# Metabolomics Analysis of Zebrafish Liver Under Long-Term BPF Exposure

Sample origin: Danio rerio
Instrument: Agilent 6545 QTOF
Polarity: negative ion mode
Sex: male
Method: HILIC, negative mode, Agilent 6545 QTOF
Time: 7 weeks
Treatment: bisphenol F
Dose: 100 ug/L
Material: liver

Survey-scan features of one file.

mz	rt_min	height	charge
116.9	0.64	1.6e3	-
166.1	0.66	2.6e3	-
143.1	0.66	4.9e2	-
83.0	0.67	6.4e2	-
101.0	0.67	3.4e2	-
258.9	0.69	4.3e2	-
195.9	0.69	3.8e2	-
336.9	0.71	5.6e2	-
157.1	0.71	5.1e2	-
115.1	0.74	6.3e2	-
136.0	0.74	5.7e2	-
173.0	0.76	1.7e3	-
272.9	0.76	5.3e2	-
169.1	0.77	7.8e2	-
208.9	0.77	5.7e2	-
171.0	0.77	5.6e2	-
104.0	0.79	7.1e2	-
150.0	0.81	3.4e2	-
87.0	0.84	5.3e2	-
143.1	0.87	5.5e2	-
865.5	0.89	6.3e4	1
509.3	0.89	2.4e4	1
484.3	0.89	3.1e3	1
489.3	0.89	2.4e3	1
534.3	0.89	1.2e3	-
525.3	0.89	6.8e2	-
101.1	0.89	5.1e2	-
507.3	0.89	4.3e2	-
311.2	0.91	1.5e4	1
325.2	0.91	1.3e4	1
339.2	0.91	7.1e3	1
265.1	0.91	3.5e3	1
328.2	0.91	3.1e3	-
473.3	0.91	2.0e3	1
773.5	0.91	1.3e3	1
747.5	0.91	1.3e3	-
337.2	0.91	1.2e3	-
590.4	0.91	7.4e2	-
465.3	0.91	5.6e2	-
775.6	0.91	5.4e2	-
481.3	0.91	5.0e2	-
381.3	0.91	3.7e2	-
249.0	0.92	5.2e4	-
297.2	0.92	4.5e3	1
434.2	0.92	1.3e3	-
524.3	0.92	1.2e3	-
315.1	0.92	1.1e3	-
719.5	0.92	1.0e3	1
793.6	0.92	5.9e2	-
591.4	0.92	5.4e2	-
283.3	0.94	7.2e4	1
327.2	0.94	6.2e4	1
605.4	0.94	7.3e3	1
229.1	0.94	3.5e3	-
362.2	0.94	2.7e3	1
309.2	0.94	1.6e3	-
499.3	0.94	8.4e2	-
408.2	0.94	8.2e2	-
349.3	0.94	6.6e2	-
311.3	0.94	6.6e2	-
269.2	0.94	6.5e2	-
337.3	0.94	6.2e2	-
848.5	0.94	5.9e2	-
332.2	0.94	5.8e2	-
354.2	0.94	4.2e2	-
883.5	0.96	4.2e4	1
885.6	0.96	3.7e4	1
279.2	0.96	2.5e4	1
834.5	0.96	2.4e4	1
281.3	0.96	2.3e4	1
806.5	0.96	1.8e4	1
301.2	0.96	1.4e4	1
881.5	0.96	8.5e3	1
454.2	0.96	5.7e3	1
909.6	0.96	3.3e3	1
857.5	0.96	3.1e3	1
911.6	0.96	2.4e3	-
907.5	0.96	1.6e3	1
277.2	0.96	1.5e3	-
832.5	0.96	1.5e3	1
820.5	0.96	1.2e3	-
860.5	0.96	9.2e2	1
862.6	0.96	8.1e2	1
424.2	0.96	6.2e2	-
879.5	0.96	6.0e2	-
897.6	0.96	5.8e2	-
905.5	0.96	4.9e2	-
305.2	0.96	4.8e2	-
271.2	0.96	4.7e2	-
307.3	0.96	4.5e2	-
331.3	0.96	4.1e2	-
899.6	0.96	4.0e2	-
450.2	0.96	3.5e2	-
255.2	0.97	1.4e5	1
378.2	0.97	2.9e3	1
227.2	0.97	2.5e3	-
253.2	0.97	2.3e3	-
855.5	0.97	2.2e3	1
621.4	0.97	8.2e2	-
241.2	0.97	7.6e2	-
440.2	0.97	7.0e2	-
297.2	0.97	6.0e2	-
447.1	0.97	5.6e2	-
871.5	0.97	5.1e2	-
555.3	0.97	4.4e2	-
293.2	0.99	1.4e5	1
654.3	0.99	9.2e3	1
355.1	0.99	3.5e3	1
513.3	0.99	2.4e3	1
626.3	0.99	1.6e3	-
266.6	0.99	1.6e3	-
269.1	0.99	1.0e3	-
221.2	0.99	8.5e2	-
299.3	0.99	6.9e2	-
434.3	0.99	5.7e2	-
668.3	0.99	5.2e2	-
442.2	0.99	4.3e2	-
267.1	0.99	3.9e2	-
515.3	1.01	8.7e4	1
429.4	1.01	1.2e4	1
312.3	1.01	2.2e3	1
236.1	1.01	1.4e3	-
199.2	1.01	1.4e3	-
267.2	1.01	9.0e2	-
125.9	1.01	4.8e2	-
790.5	1.02	8.0e3	1
697.3	1.02	7.6e3	1
788.5	1.02	4.1e3	1
309.2	1.02	2.0e3	1
501.3	1.02	1.5e3	1
346.1	1.02	1.3e3	-
283.2	1.02	9.4e2	-
328.3	1.02	8.5e2	-
776.5	1.02	8.2e2	1
360.2	1.02	6.3e2	-
681.3	1.02	6.3e2	-
445.4	1.02	4.8e2	-
538.3	1.02	4.8e2	-
344.2	1.02	4.6e2	-
772.5	1.02	4.4e2	-
762.5	1.04	3.3e4	1
786.5	1.04	2.9e3	1
736.5	1.04	2.2e3	1
746.5	1.04	1.6e3	-
738.5	1.04	1.1e3	1
205.2	1.04	7.2e2	-
748.5	1.04	6.4e2	-
388.2	1.04	6.0e2	-
253.2	1.04	5.6e2	-
536.5	1.04	5.0e2	-
543.3	1.04	3.6e2	-
760.5	1.04	3.3e2	-
171.1	1.05	2.8e3	1
545.3	1.05	1.0e3	1
245.0	1.05	9.9e2	-
248.1	1.05	9.8e2	-
239.1	1.05	9.4e2	-
816.5	1.05	8.9e2	1
914.5	1.05	5.6e2	-
912.6	1.05	4.4e2	-
458.2	1.05	3.7e2	-
866.5	1.07	1.2e5	1
157.1	1.07	1.1e4	1
892.6	1.07	9.3e3	1
890.5	1.07	4.9e3	1
894.6	1.07	3.6e3	1
852.6	1.07	3.4e3	1
960.6	1.07	2.3e3	1
938.5	1.07	1.9e3	1
880.6	1.07	1.9e3	1
912.5	1.07	1.1e3	1
183.0	1.07	9.2e2	-
932.6	1.07	8.5e2	-
364.2	1.07	7.5e2	-
336.2	1.07	6.7e2	-
934.6	1.07	6.7e2	-
920.6	1.07	6.4e2	1
826.5	1.07	5.3e2	-
300.3	1.07	3.4e2	-
820.6	1.09	1.8e4	1
840.5	1.09	1.1e4	1
818.5	1.09	1.1e4	1
850.6	1.09	7.4e3	1
844.6	1.09	2.3e3	1
143.1	1.09	1.7e3	-
864.5	1.09	1.7e3	1
846.6	1.09	1.4e3	1
824.5	1.09	1.0e3	1
848.6	1.09	9.6e2	-
802.6	1.09	9.2e2	1
876.6	1.09	7.9e2	1
794.5	1.09	5.7e2	-
878.6	1.09	5.5e2	-
834.6	1.09	4.4e2	-
874.6	1.09	4.3e2	-
531.3	1.10	1.3e6	1
804.6	1.10	1.6e3	1
260.1	1.10	3.7e2	-
529.3	1.12	7.4e3	1
114.9	1.12	1.7e3	-
165.0	1.12	1.6e3	-
245.0	1.12	7.7e2	-
527.3	1.12	4.1e2	-
113.0	1.14	2.0e4	-
498.3	1.14	8.1e3	1
69.0	1.14	3.1e3	-
143.1	1.14	2.4e3	-
309.0	1.14	1.9e3	-
155.1	1.14	4.1e2	-
279.0	1.15	8.4e3	-
220.1	1.15	5.0e2	-
230.2	1.15	5.0e2	-
185.0	1.17	6.9e2	-
333.1	1.17	5.5e2	-
801.6	1.17	3.4e2	-
129.1	1.19	1.1e3	-
214.0	1.19	6.3e2	-
182.0	1.19	3.8e2	-
763.6	1.20	3.7e3	1
129.1	1.20	1.9e3	-
237.1	1.20	1.6e3	-
568.3	1.20	5.0e2	-
262.1	1.20	4.9e2	-
619.3	1.22	1.9e3	1
242.2	1.22	1.0e3	-
447.3	1.22	8.8e2	-
290.1	1.22	7.9e2	-
643.3	1.22	5.2e2	-
597.3	1.22	4.0e2	-
288.2	1.22	3.9e2	-
599.3	1.24	1.4e3	-
617.3	1.24	1.1e3	-
506.3	1.24	4.9e2	-
628.3	1.25	5.3e3	1
480.3	1.25	5.0e3	1
524.3	1.25	3.6e3	1
547.3	1.25	2.5e3	1
115.1	1.25	2.4e3	-
650.4	1.25	8.4e2	-
352.3	1.25	7.0e2	-
242.0	1.27	2.2e4	1
452.3	1.27	7.2e3	-
582.3	1.27	5.1e3	1
580.3	1.27	2.3e3	-
584.4	1.27	2.3e3	-
134.0	1.27	2.1e3	-
478.3	1.27	1.2e3	-
213.1	1.27	1.0e3	-
476.3	1.27	7.4e2	-
238.1	1.27	4.6e2	-
514.3	1.29	3.9e4	1
556.3	1.29	3.6e4	1
91.0	1.29	1.7e4	1
103.0	1.29	6.7e3	-
228.0	1.29	2.3e3	-
540.3	1.29	2.2e3	-
101.1	1.29	1.6e3	-
75.0	1.29	9.4e2	-
121.0	1.29	7.4e2	-
232.1	1.29	7.3e2	-
264.1	1.29	5.2e2	-
123.9	1.30	7.0e2	-
125.9	1.30	5.2e2	-
105.9	1.30	3.7e2	-
84.0	1.32	1.5e3	-
215.1	1.32	5.3e2	-
89.0	1.34	6.1e2	-
184.1	1.34	5.1e2	-
147.0	1.34	3.5e2	-
295.0	1.35	1.3e3	-
705.3	1.39	2.4e3	1
169.1	1.39	9.3e2	-
742.4	1.39	4.1e2	-
154.9	1.40	4.1e2	-
173.0	1.44	1.9e3	-
560.9	1.44	4.7e2	-
194.9	1.47	1.8e3	-
208.9	1.47	4.8e2	-
272.9	1.52	3.7e2	-
416.0	1.55	6.5e2	-
242.1	1.57	8.3e3	1
91.0	1.57	7.7e3	1
134.0	1.57	6.3e2	-
75.0	1.57	4.9e2	-
157.1	1.60	5.6e2	-
284.3	1.62	4.2e2	-
337.9	1.64	3.2e3	-
339.9	1.64	1.4e3	-
150.0	1.65	4.8e2	-
101.0	1.68	1.0e3	-
199.0	1.68	7.6e2	-
136.0	1.68	7.2e2	-
256.1	1.68	5.4e2	-
820.6	1.70	7.9e2	1
762.5	1.70	7.7e2	-
213.1	1.70	7.1e2	-
238.1	1.70	4.5e2	-
818.5	1.70	4.3e2	-
790.5	1.70	4.1e2	-
866.5	1.72	1.6e3	1
339.2	1.72	6.7e2	-
531.3	1.73	9.1e3	1
325.2	1.73	1.4e3	-
227.1	1.73	3.5e2	-
265.1	1.73	3.4e2	-
352.3	1.73	3.3e2	-
311.2	1.75	1.9e3	1
297.2	1.75	8.6e2	-
136.0	1.75	7.5e2	-
966.0	1.75	3.7e2	-
249.0	1.77	1.2e5	1
166.1	1.77	9.2e3	1
116.9	1.77	3.5e3	1
228.0	1.77	2.8e3	1
113.0	1.77	2.3e3	-
258.9	1.77	8.3e2	-
293.2	1.77	7.4e2	-
763.5	1.77	3.7e2	-
381.2	1.77	3.5e2	-
183.0	1.78	1.5e3	-
339.2	1.78	7.8e2	-
258.0	1.78	7.6e2	-
238.1	1.78	5.0e2	-
763.6	1.78	4.3e2	-
69.0	1.78	4.2e2	-
238.1	1.78	3.9e2	-
114.9	1.80	4.9e3	-
97.0	1.80	9.4e2	-
333.1	1.80	8.8e2	-
239.1	1.80	4.4e2	-
514.3	1.83	1.4e5	1
556.3	1.83	1.5e4	-
547.3	1.83	1.2e4	1
452.3	1.83	7.2e3	-
480.3	1.83	3.9e3	-
599.3	1.83	3.4e3	-
451.3	1.83	2.7e3	-
237.1	1.83	2.3e3	-
524.3	1.83	2.2e3	-
264.1	1.83	2.0e3	-
121.0	1.85	4.8e3	-
121.0	1.85	4.3e3	-
316.3	1.85	2.1e3	-
117.0	1.85	9.0e2	-
81.0	1.85	6.4e2	-
87.0	1.85	4.6e2	-
91.0	1.87	1.3e4	1
465.3	1.87	2.9e3	1
134.0	1.87	2.8e3	-
280.1	1.88	1.1e3	-
134.0	1.88	7.0e2	-
407.3	1.90	8.6e2	-
234.1	1.92	4.0e3	-
283.3	1.92	1.5e3	-
408.0	1.92	6.4e2	-
177.0	1.92	3.8e2	-
145.0	1.93	3.8e3	-
87.0	1.93	1.0e3	-
115.1	1.93	6.8e2	-
127.0	1.95	4.7e2	-
229.0	1.95	4.6e2	-
85.0	1.97	4.6e2	-
256.2	1.97	3.5e2	-
77.0	1.98	7.7e2	-
96.0	1.98	6.5e2	-
467.3	1.98	3.7e2	-
111.0	2.03	1.5e3	-
83.0	2.05	1.6e3	-
539.3	2.05	7.9e2	-
672.3	2.07	5.4e2	-
498.3	2.08	3.1e3	1
194.9	2.08	1.8e3	1
210.0	2.08	5.8e2	-
157.1	2.08	5.5e2	-
350.2	2.08	3.9e2	-
85.0	2.10	6.9e2	-
420.1	2.10	5.7e2	-
75.0	2.12	7.9e2	-
272.9	2.12	5.0e2	-
95.0	2.13	1.1e4	-
103.0	2.17	1.1e3	-
208.9	2.17	4.7e2	-
185.0	2.17	4.6e2	-
115.1	2.18	7.5e2	-
537.2	2.20	9.8e2	1
154.9	2.20	4.0e2	-
111.0	2.23	6.9e2	-
143.1	2.23	4.8e2	-
157.1	2.28	5.2e2	-
189.0	2.30	4.4e2	-
579.1	2.35	6.0e2	-
284.3	2.35	3.5e2	-
195.0	2.36	7.0e2	-
616.2	2.36	4.0e2	-
405.1	2.38	4.9e3	1
258.0	2.38	7.9e2	-
220.1	2.38	5.3e2	-
143.1	2.38	5.0e2	-
357.1	2.40	9.2e2	-
627.4	2.40	6.7e2	-
